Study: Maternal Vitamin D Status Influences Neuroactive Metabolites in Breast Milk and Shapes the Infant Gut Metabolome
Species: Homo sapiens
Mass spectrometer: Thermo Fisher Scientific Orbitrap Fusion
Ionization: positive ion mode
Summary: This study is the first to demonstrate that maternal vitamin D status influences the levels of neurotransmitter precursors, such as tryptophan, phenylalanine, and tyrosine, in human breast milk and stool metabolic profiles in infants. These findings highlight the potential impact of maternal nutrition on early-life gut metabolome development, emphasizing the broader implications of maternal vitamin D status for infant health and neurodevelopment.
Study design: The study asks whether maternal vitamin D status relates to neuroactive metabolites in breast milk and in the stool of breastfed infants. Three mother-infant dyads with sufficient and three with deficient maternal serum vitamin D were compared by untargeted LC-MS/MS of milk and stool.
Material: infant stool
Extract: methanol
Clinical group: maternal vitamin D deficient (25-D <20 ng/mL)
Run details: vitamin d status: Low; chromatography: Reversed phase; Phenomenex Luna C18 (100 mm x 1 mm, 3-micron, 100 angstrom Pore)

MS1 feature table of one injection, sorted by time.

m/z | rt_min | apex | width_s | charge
212.053 | 22.28 | 5.4e4 | 11 | 1
147.065 | 22.30 | 9.4e4 | 18 | -
265.216 | 22.31 | 2.2e4 | 12 | 1
369.319 | 22.31 | 1.5e4 | 4 | -
165.983 | 22.34 | 2.9e4 | 23 | -
371.341 | 22.34 | 1.8e4 | 3 | -
268.175 | 22.35 | 3.4e4 | 10 | -
289.154 | 22.35 | 3.0e4 | 11 | -
312.230 | 22.35 | 2.1e4 | 10 | -
372.304 | 22.35 | 1.9e4 | 11 | -
211.109 | 22.39 | 1.8e4 | 10 | -
371.301 | 22.44 | 7.5e4 | 17 | 1
129.055 | 22.46 | 1.3e5 | 11 | -
112.018 | 22.46 | 1.1e5 | 12 | -
100.014 | 22.50 | 1.4e4 | 30 | -
371.301 | 22.51 | 8.4e4 | 10 | -
124.087 | 22.52 | 9.1e4 | 292 | -
153.993 | 22.53 | 2.3e4 | 422 | -
480.308 | 22.53 | 1.6e4 | 12 | -
372.304 | 22.54 | 2.0e4 | 9 | -
202.078 | 22.56 | 1.4e4 | 1356 | -
279.232 | 22.58 | 1.8e4 | 29 | -
204.138 | 22.60 | 2.3e4 | 11 | -
129.055 | 22.63 | 1.2e5 | 7 | -
482.360 | 22.63 | 1.0e5 | 12 | 1
165.983 | 22.63 | 3.0e4 | 8 | -
255.243 | 22.63 | 1.6e4 | 9 | -
371.301 | 22.64 | 6.8e4 | 10 | 1
522.355 | 22.66 | 4.5e4 | 11 | 1
209.154 | 22.66 | 2.1e4 | 21 | -
371.364 | 22.66 | 1.5e4 | 5 | -
147.065 | 22.68 | 9.4e4 | 8 | -
112.018 | 22.69 | 1.2e5 | 3 | -
438.297 | 22.70 | 7.1e4 | 11 | 1
249.185 | 22.70 | 6.0e4 | 12 | 1
365.136 | 22.72 | 1.9e4 | 12 | -
480.344 | 22.75 | 4.9e4 | 11 | 1
371.301 | 22.78 | 6.8e4 | 3 | 1
165.983 | 22.80 | 2.6e4 | 8 | -
112.018 | 22.82 | 1.1e5 | 7 | -
